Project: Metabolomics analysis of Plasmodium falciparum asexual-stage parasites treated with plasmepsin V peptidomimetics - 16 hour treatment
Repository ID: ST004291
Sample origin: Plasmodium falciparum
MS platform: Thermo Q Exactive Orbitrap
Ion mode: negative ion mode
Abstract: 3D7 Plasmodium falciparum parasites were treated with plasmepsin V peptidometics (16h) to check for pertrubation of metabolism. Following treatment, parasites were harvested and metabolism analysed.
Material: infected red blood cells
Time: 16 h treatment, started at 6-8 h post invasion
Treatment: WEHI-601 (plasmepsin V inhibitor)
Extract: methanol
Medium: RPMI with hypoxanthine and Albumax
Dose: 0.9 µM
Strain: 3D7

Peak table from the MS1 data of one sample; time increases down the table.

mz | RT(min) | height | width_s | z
239.140 | 1.35 | 6.4e4 | 11 | -
188.954 | 1.37 | 8.5e4 | 20 | -
683.774 | 1.37 | 7.1e4 | 9 | -
906.738 | 1.37 | 6.5e4 | 14 | -
845.730 | 1.37 | 6.4e4 | 7 | -
233.155 | 1.37 | 5.0e4 | 10 | -
769.772 | 1.38 | 9.2e4 | 15 | -
648.119 | 1.38 | 7.3e4 | 8 | -
486.855 | 1.38 | 4.9e4 | 5 | -
727.781 | 1.40 | 8.4e4 | 10 | -
716.133 | 1.40 | 6.0e4 | 11 | -
188.911 | 1.41 | 9.1e4 | 18 | -
100.974 | 1.41 | 8.1e4 | 5 | -
188.962 | 1.41 | 7.0e4 | 11 | -
122.952 | 1.41 | 6.5e4 | 11 | -
919.702 | 1.41 | 4.8e4 | 11 | -
842.763 | 1.43 | 9.2e4 | 7 | -
236.105 | 1.43 | 6.2e4 | 8 | -
972.686 | 1.43 | 5.9e4 | 6 | -
1015.676 | 1.43 | 5.8e4 | 10 | -
886.727 | 1.45 | 9.7e4 | 18 | -
845.228 | 1.45 | 8.3e4 | 13 | -
772.247 | 1.46 | 9.6e4 | 8 | -
822.754 | 1.46 | 8.9e4 | 13 | -
754.754 | 1.46 | 4.4e4 | 6 | -
739.262 | 1.48 | 9.7e4 | 18 | -
800.772 | 1.48 | 7.9e4 | 9 | -
738.111 | 1.48 | 6.3e4 | 11 | -
661.452 | 1.48 | 6.1e4 | 15 | -
811.762 | 1.49 | 6.6e4 | 18 | -
732.432 | 1.49 | 5.5e4 | 10 | -
390.379 | 1.49 | 4.6e4 | 12 | -
381.203 | 1.51 | 7.5e4 | 27 | -
122.958 | 1.51 | 6.3e4 | 13 | -
1071.979 | 1.51 | 6.3e4 | 22 | -
702.794 | 1.53 | 7.0e4 | 6 | -
772.749 | 1.53 | 6.8e4 | 14 | -
100.979 | 1.53 | 6.2e4 | 8 | -
560.817 | 1.53 | 4.9e4 | 22 | -
633.298 | 1.54 | 8.5e4 | 19 | 2
1056.649 | 1.54 | 6.8e4 | 13 | -
719.096 | 1.54 | 6.7e4 | 7 | -
188.962 | 1.54 | 6.2e4 | 28 | -
96.988 | 1.56 | 2.6e5 | 103 | -
652.816 | 1.56 | 6.9e4 | 13 | -
579.276 | 1.56 | 6.0e4 | 9 | -
1085.309 | 1.56 | 5.7e4 | 5 | -
297.153 | 1.58 | 7.9e4 | 4 | -
142.982 | 1.58 | 6.5e4 | 12 | -
689.451 | 1.58 | 5.1e4 | 16 | -
103.413 | 1.58 | 4.6e4 | 29 | -
966.014 | 1.61 | 7.2e4 | 4 | -
273.925 | 1.61 | 7.0e4 | 5 | -
1116.638 | 1.62 | 6.5e4 | 4 | -
710.123 | 1.62 | 5.7e4 | 7 | -
129.092 | 1.62 | 4.6e4 | 6 | -
704.109 | 1.64 | 5.7e4 | 9 | -
1037.157 | 1.64 | 5.1e4 | 21 | -
1089.638 | 1.66 | 9.8e4 | 14 | -
188.968 | 1.66 | 8.2e4 | 13 | -
820.783 | 1.66 | 7.4e4 | 12 | -
228.969 | 1.66 | 7.1e4 | 8 | -
100.996 | 1.66 | 6.0e4 | 6 | -
842.760 | 1.66 | 4.9e4 | 8 | -
944.026 | 1.67 | 1.0e5 | 6 | -
100.979 | 1.67 | 6.9e4 | 9 | -
122.958 | 1.67 | 6.4e4 | 4 | -
717.449 | 1.67 | 5.6e4 | 7 | -
758.777 | 1.69 | 1.1e5 | 30 | -
809.791 | 1.69 | 7.0e4 | 9 | -
281.249 | 1.69 | 4.7e4 | 13 | -
655.791 | 1.69 | 4.7e4 | 6 | -
1049.986 | 1.70 | 7.1e4 | 18 | -
1142.616 | 1.72 | 8.1e4 | 12 | -
730.785 | 1.72 | 6.3e4 | 4 | -
984.176 | 1.72 | 5.8e4 | 8 | -
803.071 | 1.72 | 4.7e4 | 13 | -
655.291 | 1.74 | 5.5e4 | 6 | -
860.383 | 1.74 | 5.5e4 | 12 | -
817.399 | 1.74 | 5.5e4 | 16 | -
917.727 | 1.74 | 4.6e4 | 8 | -
739.433 | 1.74 | 4.5e4 | 13 | -
855.729 | 1.78 | 1.0e5 | 17 | -
702.792 | 1.78 | 7.2e4 | 9 | -
906.741 | 1.78 | 5.3e4 | 8 | -
769.774 | 1.80 | 9.7e4 | 4 | -
705.799 | 1.80 | 9.6e4 | 7 | -
168.962 | 1.80 | 6.9e4 | 12 | -
379.889 | 1.80 | 5.7e4 | 7 | -
213.186 | 1.80 | 4.8e4 | 11 | -
898.706 | 1.80 | 4.6e4 | 11 | -
508.836 | 1.82 | 6.6e4 | 10 | -
122.958 | 1.82 | 6.2e4 | 12 | -
185.112 | 1.82 | 4.9e4 | 13 | -
719.765 | 1.83 | 1.1e5 | 6 | -
979.346 | 1.83 | 9.6e4 | 7 | -
560.317 | 1.85 | 9.8e4 | 25 | -
864.733 | 1.85 | 8.0e4 | 12 | -
100.978 | 1.85 | 5.8e4 | 10 | -
641.826 | 1.86 | 8.7e4 | 12 | -
652.790 | 1.86 | 6.6e4 | 34 | -
682.126 | 1.86 | 5.8e4 | 5 | -
655.291 | 1.86 | 5.3e4 | 6 | -
122.977 | 1.88 | 7.6e4 | 11 | -
845.731 | 1.88 | 7.6e4 | 4 | -
767.750 | 1.88 | 7.2e4 | 7 | -
1085.309 | 1.88 | 6.8e4 | 10 | -
100.993 | 1.88 | 6.1e4 | 3 | -
917.728 | 1.88 | 5.0e4 | 8 | -
723.459 | 1.90 | 7.0e4 | 11 | -
390.379 | 1.90 | 5.0e4 | 21 | -
314.918 | 1.91 | 8.7e4 | 35 | -
1037.656 | 1.91 | 7.1e4 | 11 | -
992.690 | 1.91 | 5.7e4 | 10 | -
860.382 | 1.91 | 4.9e4 | 6 | -
944.026 | 1.93 | 1.1e5 | 5 | -
833.745 | 1.93 | 1.0e5 | 11 | -
719.098 | 1.93 | 8.6e4 | 9 | -
904.766 | 1.93 | 5.0e4 | 17 | -
939.708 | 1.93 | 4.3e4 | 18 | -
91.639 | 1.94 | 7.7e4 | 9 | -
717.447 | 1.94 | 7.5e4 | 8 | -
1120.631 | 1.94 | 6.7e4 | 7 | -
752.769 | 1.94 | 5.4e4 | 10 | -
207.139 | 1.94 | 5.4e4 | 16 | -
643.798 | 1.96 | 1.4e5 | 6 | -
972.684 | 1.96 | 8.5e4 | 10 | -
724.774 | 1.96 | 8.0e4 | 13 | -
284.268 | 1.96 | 6.3e4 | 9 | -
122.978 | 1.96 | 5.6e4 | 10 | -
188.925 | 1.99 | 1.0e5 | 25 | -
822.754 | 1.99 | 8.3e4 | 6 | -
599.833 | 1.99 | 7.2e4 | 12 | -
842.763 | 1.99 | 6.8e4 | 10 | -
792.747 | 1.99 | 6.6e4 | 5 | -
103.413 | 1.99 | 4.8e4 | 25 | -
188.907 | 2.01 | 8.1e4 | 10 | -
122.983 | 2.01 | 7.2e4 | 6 | -
228.889 | 2.01 | 6.3e4 | 7 | -
228.969 | 2.01 | 5.3e4 | 10 | -
772.247 | 2.02 | 1.1e5 | 8 | -
736.798 | 2.02 | 1.1e5 | 15 | -
228.908 | 2.02 | 1.0e5 | 29 | -
188.968 | 2.02 | 7.2e4 | 21 | -
1071.976 | 2.02 | 6.8e4 | 6 | -
1049.986 | 2.02 | 6.6e4 | 8 | -
919.703 | 2.02 | 6.1e4 | 7 | -
184.951 | 2.02 | 4.8e4 | 12 | -
206.930 | 2.02 | 4.5e4 | 15 | -
767.749 | 2.04 | 8.7e4 | 9 | -
906.735 | 2.04 | 6.1e4 | 10 | -
931.194 | 2.04 | 5.9e4 | 5 | -
739.434 | 2.04 | 4.8e4 | 17 | 3
208.954 | 2.07 | 1.4e5 | 148 | -
705.799 | 2.07 | 1.2e5 | 8 | -
800.771 | 2.07 | 1.0e5 | 10 | -
686.281 | 2.07 | 9.2e4 | 43 | -
898.211 | 2.07 | 9.0e4 | 5 | -
633.797 | 2.07 | 5.1e4 | 23 | -
325.904 | 2.09 | 5.7e4 | 11 | -
716.790 | 2.10 | 1.0e5 | 6 | -
738.112 | 2.12 | 1.2e5 | 9 | -
895.369 | 2.12 | 1.0e5 | 19 | -
684.110 | 2.12 | 7.3e4 | 7 | -
984.174 | 2.12 | 7.1e4 | 13 | -
878.211 | 2.12 | 7.1e4 | 17 | -
683.820 | 2.12 | 6.6e4 | 6 | -
695.466 | 2.14 | 7.4e4 | 9 | -
188.916 | 2.14 | 6.2e4 | 28 | -
141.982 | 2.15 | 6.8e4 | 10 | -
96.970 | 2.15 | 6.0e4 | 15 | -
122.977 | 2.17 | 7.1e4 | 7 | -
702.793 | 2.17 | 6.5e4 | 14 | -
100.993 | 2.17 | 6.1e4 | 10 | -
917.726 | 2.18 | 5.6e4 | 9 | -
873.382 | 2.20 | 1.2e5 | 27 | -
789.784 | 2.22 | 7.3e4 | 8 | -
769.772 | 2.22 | 7.1e4 | 5 | -
125.900 | 2.22 | 7.1e4 | 7 | -
939.706 | 2.22 | 6.9e4 | 7 | -
193.123 | 2.22 | 4.7e4 | 35 | -
782.078 | 2.23 | 5.2e4 | 9 | -
761.255 | 2.23 | 5.1e4 | 8 | -
580.315 | 2.26 | 1.0e5 | 17 | -
188.954 | 2.26 | 9.5e4 | 34 | -
206.047 | 2.26 | 7.4e4 | 7 | -
932.694 | 2.26 | 6.8e4 | 12 | -
754.420 | 2.26 | 6.6e4 | 12 | -
185.112 | 2.26 | 5.2e4 | 16 | -
944.025 | 2.28 | 8.4e4 | 10 | -
825.229 | 2.28 | 8.0e4 | 7 | -
239.140 | 2.28 | 7.7e4 | 7 | -
661.453 | 2.30 | 7.3e4 | 17 | -
732.429 | 2.30 | 5.3e4 | 12 | -
769.774 | 2.31 | 1.1e5 | 11 | -
188.967 | 2.31 | 6.1e4 | 8 | -
221.155 | 2.31 | 5.6e4 | 16 | -
228.969 | 2.31 | 4.6e4 | 11 | -
866.719 | 2.33 | 1.1e5 | 17 | -
758.778 | 2.33 | 1.0e5 | 24 | -
